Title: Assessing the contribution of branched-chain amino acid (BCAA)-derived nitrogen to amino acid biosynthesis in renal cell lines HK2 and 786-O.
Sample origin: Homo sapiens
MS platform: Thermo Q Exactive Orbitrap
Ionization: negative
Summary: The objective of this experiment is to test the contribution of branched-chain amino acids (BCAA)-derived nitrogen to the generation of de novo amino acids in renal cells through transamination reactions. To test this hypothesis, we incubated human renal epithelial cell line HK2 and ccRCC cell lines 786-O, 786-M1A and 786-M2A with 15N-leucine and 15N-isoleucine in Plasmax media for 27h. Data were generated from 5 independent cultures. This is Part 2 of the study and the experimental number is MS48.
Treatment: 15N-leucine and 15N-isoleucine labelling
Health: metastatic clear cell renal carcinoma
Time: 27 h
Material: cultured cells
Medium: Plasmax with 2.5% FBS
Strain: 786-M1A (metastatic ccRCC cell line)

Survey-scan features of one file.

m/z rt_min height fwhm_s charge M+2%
556.751 17.72 3.6e5 9 - -
580.769 17.72 3.4e5 9 - -
166.936 17.72 3.3e5 14 - -
518.795 17.72 2.9e5 10 - -
596.743 17.72 2.5e5 4 - -
728.723 17.72 2.3e5 6 - -
700.708 17.72 2.3e5 9 - -
360.851 17.72 2.2e5 10 - -
218.926 17.72 2.0e5 12 - -
686.733 17.72 1.9e5 5 - -
310.858 17.72 1.8e5 16 - -
224.921 17.72 1.7e5 17 - -
488.781 17.74 9.2e5 12 - -
410.834 17.74 8.6e5 13 - -
660.717 17.74 7.9e5 10 - -
532.771 17.74 7.7e5 10 - -
286.916 17.74 5.1e5 16 - -
140.939 17.74 5.1e5 18 - -
472.832 17.74 3.8e5 10 - -
375.843 17.74 3.2e5 13 - -
97.983 17.74 2.9e5 19 - -
372.859 17.74 2.4e5 10 - -
350.892 17.74 2.1e5 13 - -
309.872 17.74 2.0e5 12 - -
413.834 17.74 1.9e5 9 - -
485.797 17.74 1.8e5 9 - -
328.867 17.74 1.6e5 10 - -
744.697 17.74 1.5e5 4 - -
452.817 17.74 1.2e5 8 - -
322.870 17.74 1.2e5 15 - -
594.769 17.74 1.1e5 10 - -
244.930 17.76 4.6e5 19 - -
344.861 17.76 4.2e5 16 - -
344.852 17.76 4.1e5 21 - -
534.769 17.76 2.7e5 5 - -
119.001 17.76 2.3e5 18 - -
676.690 17.76 2.1e5 10 - -
645.746 17.76 2.1e5 9 - -
204.901 17.76 2.1e5 8 - -
180.951 17.76 2.0e5 19 - -
662.715 17.76 1.8e5 9 - -
412.831 17.76 1.8e5 8 - -
184.946 17.76 1.6e5 17 - -
616.753 17.76 1.5e5 10 - -
81.015 17.76 1.3e5 12 - -
399.828 17.76 1.2e5 6 - -
400.789 17.76 1.1e5 10 - -
284.885 17.76 9.5e4 6 - -
406.823 17.76 6.8e4 10 - -
266.913 17.78 7.9e5 18 - -
194.907 17.78 7.5e5 16 - -
320.842 17.78 5.0e5 14 - -
206.928 17.78 4.8e5 14 - -
107.934 17.78 4.2e5 83 - -
384.815 17.78 4.1e5 10 - -
404.825 17.78 3.4e5 12 - -
344.822 17.78 3.4e5 12 - -
426.808 17.78 3.4e5 12 - -
570.726 17.78 3.0e5 12 - -
306.867 17.78 3.0e5 12 - -
548.745 17.78 2.8e5 9 - -
82.974 17.78 2.7e5 16 - -
398.790 17.78 2.1e5 10 - -
490.779 17.78 2.1e5 16 - -
278.851 17.78 1.8e5 16 - -
379.832 17.78 1.8e5 6 - -
184.935 17.78 1.8e5 6 - -
654.707 17.78 1.7e5 6 - -
360.826 17.78 1.6e5 15 - -
488.807 17.78 1.6e5 9 - -
358.799 17.78 1.6e5 12 - -
280.881 17.78 1.5e5 14 - -
183.965 17.78 1.4e5 17 - -
204.882 17.78 1.3e5 6 - -
300.871 17.78 1.3e5 12 - -
100.997 17.78 1.3e5 8 - -
134.973 17.78 1.1e5 8 - -
184.929 17.81 8.1e5 17 - -
282.887 17.81 5.3e5 14 - -
154.915 17.81 4.8e5 15 - -
141.973 17.81 4.0e5 17 - -
464.762 17.81 3.9e5 12 - -
278.880 17.81 3.5e5 22 - -
238.897 17.81 2.9e5 13 - -
100.964 17.81 1.7e5 13 - -
440.801 17.81 1.5e5 8 - -
504.755 17.81 1.4e5 10 - -
282.902 17.81 1.2e5 17 - -
466.789 17.81 1.2e5 12 - -
442.781 17.81 1.2e5 7 - -
415.836 17.81 1.2e5 9 - -
360.836 17.81 1.1e5 7 - -
202.946 17.81 8.3e4 15 - -
236.860 17.83 7.8e5 13 - -
216.915 17.83 3.9e5 14 - -
269.879 17.83 2.1e5 10 - -
198.962 17.83 1.8e5 18 - -
139.944 17.83 1.1e5 7 - -
466.760 17.83 1.1e5 10 - -
298.861 17.83 9.6e4 9 - -
204.942 17.83 9.2e4 13 - -
172.916 17.85 6.3e5 22 - -
260.905 17.85 2.5e5 14 - -
238.858 17.85 1.9e5 10 - -
125.899 17.85 1.8e5 14 - -
180.957 17.85 1.7e5 53 - -
410.823 17.85 1.7e5 31 - -
390.849 17.85 1.5e5 13 - -
196.905 17.85 1.2e5 15 - -
158.950 17.85 1.0e5 13 - -
116.955 17.85 9.1e4 9 - -
184.958 17.85 8.7e4 15 - -
269.900 17.85 7.2e4 12 - -
96.969 17.87 8.4e5 5 - -
238.888 17.87 7.2e5 22 - -
194.868 17.87 1.6e5 27 - -
322.841 17.87 1.2e5 14 - -
156.939 17.87 9.9e4 19 - -
216.930 17.87 9.9e4 18 - -
320.833 17.87 9.8e4 15 - -
112.962 17.87 7.1e4 6 - -
177.931 17.87 6.8e4 9 - -
336.817 17.87 6.5e4 5 - -
184.961 17.87 5.3e4 12 - -
94.993 17.89 7.2e5 14 - -
240.889 17.89 1.7e5 15 - -
118.951 17.89 1.6e5 61 - -
114.936 17.89 9.8e4 5 - -
114.980 17.89 5.6e4 8 - -
129.092 17.91 5.1e5 42 - -
306.896 17.91 8.3e4 43 - -
174.917 17.93 1.3e5 21 - -
196.866 17.93 1.3e5 69 - -
117.954 17.93 9.7e4 14 - -
116.955 17.93 7.0e4 10 - -
196.925 17.93 5.0e4 9 - -
200.932 17.96 1.1e5 82 - -
477.810 17.96 5.0e4 14 - -
123.902 17.98 6.3e5 38 - -
95.980 17.98 2.7e5 33 - -
136.962 17.98 9.8e4 64 - -
140.965 18.02 1.7e5 75 - -
219.163 18.02 8.0e4 22 - -
93.019 18.02 7.5e4 9 - -
633.748 18.02 5.5e4 10 - -
101.981 18.04 2.7e5 95 - -
125.900 18.06 2.0e5 13 - -
100.989 18.06 1.3e5 9 - -
118.918 18.06 9.9e4 8 - -
95.985 18.08 9.6e5 10 - -
405.845 18.10 7.5e4 46 - -
160.849 18.10 6.0e4 56 - -
146.024 18.13 1.9e5 82 - -
205.935 18.13 5.3e4 24 - -
125.900 18.15 2.3e5 5 - -
115.003 18.15 7.1e4 23 - -
130.963 18.17 8.0e4 37 - -
150.962 18.17 6.5e4 23 - -
158.975 18.19 5.5e4 19 - -
612.795 18.21 1.0e5 30 - -
564.791 18.23 6.2e4 23 - -
450.840 18.23 5.6e4 52 - -
157.123 18.25 8.8e5 23 - -
95.980 18.25 2.5e5 5 - -
134.985 18.25 1.4e5 105 - -
347.885 18.25 1.0e5 28 - -
115.003 18.25 7.0e4 10 - -
160.935 18.25 6.6e4 55 - -
178.975 18.25 5.4e4 55 - -
617.773 18.25 5.2e4 36 - -
546.823 18.25 5.1e4 33 - -
120.972 18.27 2.2e5 37 - -
125.900 18.27 2.1e5 18 - -
367.881 18.27 1.0e5 22 - -
344.876 18.27 9.7e4 50 - -
670.756 18.27 5.1e4 16 - -
417.855 18.29 6.6e4 33 - -
85.029 18.40 1.9e5 54 - -
219.163 18.40 6.9e4 18 - -
157.123 18.42 9.4e5 26 - -
105.936 18.42 7.8e5 5 - -
121.029 18.42 6.5e5 33 - -
115.003 18.44 6.7e4 8 - -
152.035 18.46 2.0e5 424 - -
129.055 18.46 1.7e5 146 - -
425.841 18.46 6.7e4 15 - -
129.092 18.48 4.8e5 11 - -
76.970 18.48 1.7e5 18 - -
100.982 18.48 5.8e4 29 - -
105.936 18.51 7.0e5 18 - -
372.859 18.51 5.0e4 48 - -
146.965 18.53 2.7e5 24 - -
125.900 18.53 2.0e5 5 - -
364.872 18.53 8.7e4 62 - -
115.003 18.57 8.1e4 18 - -
76.970 18.59 1.6e5 6 - -
129.092 18.61 4.8e5 13 - -
120.972 18.61 2.5e5 19 - -
125.900 18.64 1.9e5 12 - -
397.858 18.64 8.1e4 59 - -
